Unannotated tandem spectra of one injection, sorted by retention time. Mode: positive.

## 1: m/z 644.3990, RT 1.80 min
644.3970 ... 1000
603.1591 ... 36
584.3054 ... 26
584.2715 ... 75
582.1274 ... 9
566.2296 ... 9
557.3099 ... 71
213.1322 ... 21
133.0874 ... 21
88.1128 ... 212

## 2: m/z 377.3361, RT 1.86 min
335.0226 ... 47
317.0262 ... 62
316.9900 ... 65
292.9847 ... 35
275.0049 ... 28
274.9742 ... 349
256.9877 ... 22
256.9636 ... 1000
256.1479 ... 81
98.9765 ... 58
59.0628 ... 148

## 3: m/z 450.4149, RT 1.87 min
450.4120 ... 391
433.2240 ... 138
433.1539 ... 1000
239.1572 ... 120
88.1135 ... 285
83.0527 ... 30
59.0646 ... 47

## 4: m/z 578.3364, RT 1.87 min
578.3367 ... 1000
491.2330 ... 65
449.1392 ... 124
435.1606 ... 102
229.0111 ... 59
88.1127 ... 284

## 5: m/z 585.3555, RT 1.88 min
585.3536 ... 1000
171.1512 ... 256
113.0966 ... 15
59.0848 ... 66
59.0623 ... 265

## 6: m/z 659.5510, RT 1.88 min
642.4855 ... 164
460.2829 ... 1000
459.2811 ... 665
416.2572 ... 40
415.2538 ... 34
265.1628 ... 33
221.1380 ... 43
178.1153 ... 58
177.1124 ... 195
134.0902 ... 77
133.0861 ... 305
89.0606 ... 141

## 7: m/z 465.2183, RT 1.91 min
465.2203 ... 102
421.0017 ... 25
331.1488 ... 468
313.1376 ... 134
299.1169 ... 105
281.1149 ... 103
259.0147 ... 33
237.1613 ... 252
236.1551 ... 22
235.1485 ... 1000
234.1358 ... 29
225.0687 ... 41
223.1535 ... 44
223.1441 ... 47
222.1352 ... 23
220.1234 ... 264
209.1277 ... 21
208.1254 ... 28
207.1178 ... 21
197.0715 ... 88
195.1167 ... 30
167.0640 ... 49
165.0419 ... 23
149.0546 ... 21
145.1028 ... 22
131.0860 ... 34
119.0848 ... 74
117.0727 ... 22

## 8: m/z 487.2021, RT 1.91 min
487.2027 ... 1000
353.1299 ... 147
219.0560 ... 153

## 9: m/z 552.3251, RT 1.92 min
473.2794 ... 154
473.2579 ... 51
327.2932 ... 384
119.0854 ... 77
88.1134 ... 1000
59.0624 ... 36

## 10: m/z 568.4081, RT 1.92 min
568.4087 ... 102
510.3563 ... 1000
492.3445 ... 57
184.0733 ... 136
104.1080 ... 33

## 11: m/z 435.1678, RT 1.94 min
435.1738 ... 1000
417.1495 ... 45
379.1045 ... 122
377.8586 ... 29
374.9493 ... 43
353.1927 ... 42
229.0048 ... 590
216.9481 ... 33
210.9953 ... 21
183.0415 ... 379
165.0314 ... 162
159.0208 ... 73
147.0192 ... 133
135.0212 ... 112
129.0099 ... 17
117.0095 ... 132
83.0494 ... 98
82.9931 ... 57
71.0545 ... 19
67.0701 ... 12

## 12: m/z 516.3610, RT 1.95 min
516.3667 ... 547
457.2930 ... 237
413.2649 ... 33
355.2864 ... 1000
327.2540 ... 556
161.0229 ... 22
155.1453 ... 59
127.1124 ... 80
104.1071 ... 34
57.0725 ... 32

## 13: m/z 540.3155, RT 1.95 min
540.3188 ... 1000
492.2761 ... 40
473.2800 ... 117
467.1957 ... 117
327.2107 ... 65
327.1947 ... 98
261.0060 ... 174
260.0162 ... 217
203.0063 ... 26
146.9790 ... 87
104.1064 ... 46

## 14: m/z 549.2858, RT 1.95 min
549.2878 ... 1000
547.5352 ... 14
532.2809 ... 152
493.2856 ... 13
491.2410 ... 10
490.2395 ... 27
437.2046 ... 39
437.1938 ... 49
435.1731 ... 16
433.2057 ... 13
398.2020 ... 15
397.2028 ... 6
361.1009 ... 9
263.1235 ... 10
229.0000 ... 10
133.0671 ... 13
120.0908 ... 9
119.0874 ... 53
111.0460 ... 6
59.0624 ... 107

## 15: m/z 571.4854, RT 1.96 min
569.6323 ... 29
554.4346 ... 238
541.3266 ... 25
540.3208 ... 64
513.3658 ... 53
372.2320 ... 1000
371.2282 ... 888
328.2045 ... 44
327.2007 ... 57
284.1760 ... 28
283.1770 ... 42
266.1691 ... 31
222.1406 ... 33
221.1380 ... 55
178.1174 ... 78
177.1125 ... 198
134.0886 ... 96
133.0858 ... 383
90.0642 ... 30
89.0608 ... 204

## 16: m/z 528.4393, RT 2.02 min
528.4376 ... 1000
526.7460 ... 6
511.4116 ... 88
511.1890 ... 10
487.2035 ... 8
329.2076 ... 229
328.2055 ... 201
327.2017 ... 90
285.1797 ... 7
284.1787 ... 7
283.1774 ... 7
240.1502 ... 6
222.1428 ... 7
221.1374 ... 7
179.1167 ... 13
178.1154 ... 21
177.1125 ... 30
135.0913 ... 18
134.0895 ... 33
133.0861 ... 81
91.0657 ... 6
90.0646 ... 14
89.0610 ... 49

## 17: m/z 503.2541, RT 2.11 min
503.2580 ... 1000
501.7055 ... 76
486.2916 ... 26
474.1777 ... 20
447.1959 ... 538
443.2152 ... 25
442.9182 ... 25
421.2402 ... 43
420.9716 ... 163
416.2195 ... 21
415.2126 ... 29
414.9746 ... 24
398.9559 ... 75
383.2550 ... 23
372.9408 ... 27
369.1876 ... 72
356.2864 ... 24
342.2320 ... 30
342.1999 ... 26
341.2336 ... 24
338.9756 ... 159
336.9098 ... 39
328.2542 ... 38
323.2263 ... 31
313.1179 ... 366
283.1077 ... 59
262.9852 ... 28
257.0537 ... 62
257.0007 ... 34
256.9623 ... 34
231.0812 ... 35
227.0444 ... 56
175.0172 ... 59
171.1144 ... 67
133.0609 ... 61
83.0495 ... 51

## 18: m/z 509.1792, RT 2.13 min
509.1845 ... 1000
492.2270 ... 268
491.2273 ... 30
491.2118 ... 39
453.1238 ... 295
436.1633 ... 365
435.1520 ... 111
434.1634 ... 37
397.0574 ... 27
380.4111 ... 35
380.1248 ... 26
380.1017 ... 118
379.1040 ... 84
378.1078 ... 17
378.0872 ... 26
377.0963 ... 89
324.0421 ... 48
323.0427 ... 28
323.0258 ... 48
322.0372 ... 24
321.0384 ... 32
321.0265 ... 19
281.1259 ... 30
279.1129 ... 104
274.2165 ... 37
271.2099 ... 15
241.0595 ... 41
224.0539 ... 20
223.0512 ... 263
205.0412 ... 19
159.0861 ... 17
148.0227 ... 22
147.1152 ... 32
147.0189 ... 22
143.0814 ... 16
131.0855 ... 36

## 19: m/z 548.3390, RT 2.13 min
531.2754 ... 1000
529.5764 ... 20
411.1819 ... 149
397.2026 ... 258
307.1188 ... 100
263.1286 ... 304
243.1014 ... 38
237.1644 ... 21
235.1481 ... 49
135.0803 ... 33
133.0652 ... 199
129.0548 ... 21
119.0861 ... 742

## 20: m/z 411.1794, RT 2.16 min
411.1792 ... 1000
327.0786 ... 219
310.1703 ... 43
304.8628 ... 63
133.0628 ... 446
59.0653 ... 28

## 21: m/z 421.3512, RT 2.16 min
421.3457 ... 522
379.2379 ... 138
338.9677 ... 434
318.9978 ... 126
300.9890 ... 123
275.0175 ... 176
275.0101 ... 117
262.9753 ... 344
257.0002 ... 302
256.9662 ... 227
256.9425 ... 113
239.1736 ... 109
239.1465 ... 1000
198.9595 ... 67
195.1201 ... 66
180.9825 ... 63
133.0862 ... 258
104.9921 ... 24
89.0614 ... 154

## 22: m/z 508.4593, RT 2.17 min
508.4564 ... 72
491.2221 ... 1000
490.2458 ... 21
435.1589 ... 695
434.1588 ... 216
433.1527 ... 34
379.0976 ... 555
378.0943 ... 338
377.0922 ... 91
337.1853 ... 38
336.1791 ... 32
335.1762 ... 30
323.0356 ... 173
322.0322 ... 157
321.0403 ... 28
321.0222 ... 45
281.1241 ... 28
280.1194 ... 25
273.2140 ... 21
271.2066 ... 22
175.0171 ... 20
147.0198 ... 54
88.1131 ... 54

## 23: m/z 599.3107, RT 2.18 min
599.3140 ... 982
582.2581 ... 68
539.3650 ... 22
538.2904 ... 43
531.2719 ... 1000
495.1809 ... 42
495.1463 ... 21
493.1788 ... 83
477.1539 ... 77
411.1933 ... 38
397.1980 ... 28
263.1302 ... 143
253.1502 ... 30
219.1723 ... 114
133.0638 ... 30
119.0869 ... 169
111.0908 ... 37
69.0470 ... 175

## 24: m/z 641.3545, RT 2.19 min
641.3557 ... 1000
579.2435 ... 121
553.2592 ... 79
537.1973 ... 545
521.2076 ... 77
493.2215 ... 37
153.0604 ... 52
119.0844 ... 18
111.0916 ... 435

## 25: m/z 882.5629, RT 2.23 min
822.3731 ... 59
550.3092 ... 140
549.3073 ... 143
533.2827 ... 149
532.2766 ... 251
531.2656 ... 87
397.1968 ... 41
394.3517 ... 1000
377.3274 ... 676
351.3263 ... 52
333.3024 ... 21
195.1216 ... 272
151.0974 ... 24
119.0860 ... 39

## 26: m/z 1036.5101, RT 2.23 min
1036.5085 ... 333
548.2989 ... 440
531.2731 ... 1000
411.1794 ... 31
397.2031 ... 55
307.1181 ... 22
119.0852 ... 28

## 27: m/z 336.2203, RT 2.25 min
331.2279 ... 30
313.2030 ... 337
295.1932 ... 1000
275.9821 ... 46
268.2632 ... 443
72.0515 ... 28
56.9664 ... 32

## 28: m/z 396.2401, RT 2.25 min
373.2278 ... 41
355.2161 ... 131
336.2155 ... 29
331.2136 ... 20
313.2051 ... 364
295.1946 ... 1000

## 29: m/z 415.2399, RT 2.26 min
373.2383 ... 36
373.2212 ... 46
355.2164 ... 233
313.2064 ... 300
296.2018 ... 29
295.1947 ... 1000
119.0864 ... 22

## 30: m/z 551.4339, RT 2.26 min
551.4316 ... 638
534.2872 ... 1000
533.2739 ... 47
533.2198 ... 50
414.1992 ... 44
413.1956 ... 25
400.2100 ... 45
331.2216 ... 41
313.2061 ... 291
310.1352 ... 38
295.1939 ... 974
264.1322 ... 46
238.1659 ... 61
237.1663 ... 65
236.1520 ... 25
235.1441 ... 25
135.0808 ... 40
134.0706 ... 32
133.0643 ... 48
129.0560 ... 47
121.0948 ... 35
120.0895 ... 145
119.0849 ... 247

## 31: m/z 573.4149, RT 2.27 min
573.4166 ... 1000
532.1720 ... 97
531.2025 ... 40
513.2203 ... 118
472.2090 ... 16
471.1930 ... 271
454.1913 ... 16
453.1851 ... 655
439.1424 ... 41
412.3638 ... 15
412.3475 ... 23
393.1473 ... 15
384.3174 ... 77
383.3307 ... 19
383.3061 ... 15
328.2691 ... 18
317.2010 ... 13
317.1798 ... 34
301.2184 ... 17
295.1925 ... 28
256.9602 ... 49
155.1422 ... 18

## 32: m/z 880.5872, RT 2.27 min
880.5745 ... 71
553.2487 ... 42
548.3011 ... 492
531.2747 ... 1000
411.1832 ... 43
397.2026 ... 45
350.3301 ... 104
333.2977 ... 69
263.1272 ... 20
151.0971 ... 64
119.0865 ... 63

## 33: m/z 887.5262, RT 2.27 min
827.4941 ... 150
767.3712 ... 285
631.3854 ... 75
399.3116 ... 1000
357.3479 ... 42
356.3561 ... 85
356.2856 ... 70
355.2996 ... 98
355.2753 ... 77

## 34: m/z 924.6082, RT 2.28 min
924.6033 ... 189
866.5958 ... 40
864.3438 ... 57
669.4231 ... 35
548.3049 ... 32
531.2684 ... 94
395.1801 ... 27
394.3510 ... 1000
377.3233 ... 527
195.1221 ... 293
133.0889 ... 27

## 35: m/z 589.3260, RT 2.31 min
589.3267 ... 1000
587.4697 ... 6
531.2727 ... 9
469.1641 ... 8
311.2569 ... 9
59.0627 ... 114

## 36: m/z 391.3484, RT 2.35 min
391.3537 ... 54
356.2885 ... 98
279.1595 ... 65
261.1486 ... 28
229.1773 ... 28
202.1525 ... 23
167.0346 ... 144
149.0240 ... 1000
121.0293 ... 22
113.1321 ... 31
71.0870 ... 30
59.0634 ... 48
57.0731 ... 23

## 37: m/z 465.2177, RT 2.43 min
465.2207 ... 115
439.0149 ... 22
421.0107 ... 37
405.2227 ... 22
404.9986 ... 26
361.2075 ... 21
339.0062 ... 47
331.1457 ... 1000
313.1384 ... 59
299.1282 ... 34
299.1196 ... 30
281.1072 ... 78
251.1443 ... 22
237.1640 ... 175
236.1329 ... 21
236.1128 ... 30
235.1481 ... 979
225.0663 ... 49
223.1475 ... 187
220.1245 ... 388
208.1258 ... 36
205.1052 ... 23
197.0737 ... 97
131.0853 ... 44
119.0854 ... 59

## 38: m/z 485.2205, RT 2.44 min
485.2239 ... 1000
429.1566 ... 231
425.1147 ... 30
425.0027 ... 8
399.0112 ... 7
380.9946 ... 101
373.1170 ... 7
365.0034 ... 14
362.9477 ... 21
362.9303 ... 65
339.3300 ... 14
335.1843 ... 20
331.1463 ... 27
327.2272 ... 50
321.2076 ... 12
320.9313 ... 20
320.9185 ... 58
318.9093 ... 20
298.9842 ... 45
297.1374 ... 32
279.1100 ... 69
274.9463 ... 24
272.9409 ... 6
237.1577 ... 28
228.9042 ... 22
223.0547 ... 81
220.1285 ... 48
172.9779 ... 15
170.9301 ... 19
159.0818 ... 33
133.0697 ... 17

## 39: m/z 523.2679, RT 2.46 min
523.2745 ... 1000
436.1653 ... 22
421.2465 ... 18
403.2238 ... 32
398.9242 ... 5
393.0125 ... 16
358.9946 ... 25
331.1431 ... 37
330.9527 ... 14
256.9630 ... 21
237.1579 ... 8
235.1499 ... 24
59.0634 ... 154

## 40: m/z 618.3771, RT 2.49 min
618.3773 ... 1000
601.3391 ... 24
601.3010 ... 24
559.1440 ... 15
449.8398 ... 7
119.0837 ... 7
88.1143 ... 248

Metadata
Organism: Homo sapiens
Study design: Human vitreous was collected during surgery from patients with different eye diseases and profiled for amino acids and lipids. The design compares diagnosis groups: epiretinal membrane, proliferative diabetic retinopathy and retinal detachment. No treatments were applied.
Sample: clinical group: proliferative diabetic retinopathy; method: positive mode; material: vitreous body
Dataset: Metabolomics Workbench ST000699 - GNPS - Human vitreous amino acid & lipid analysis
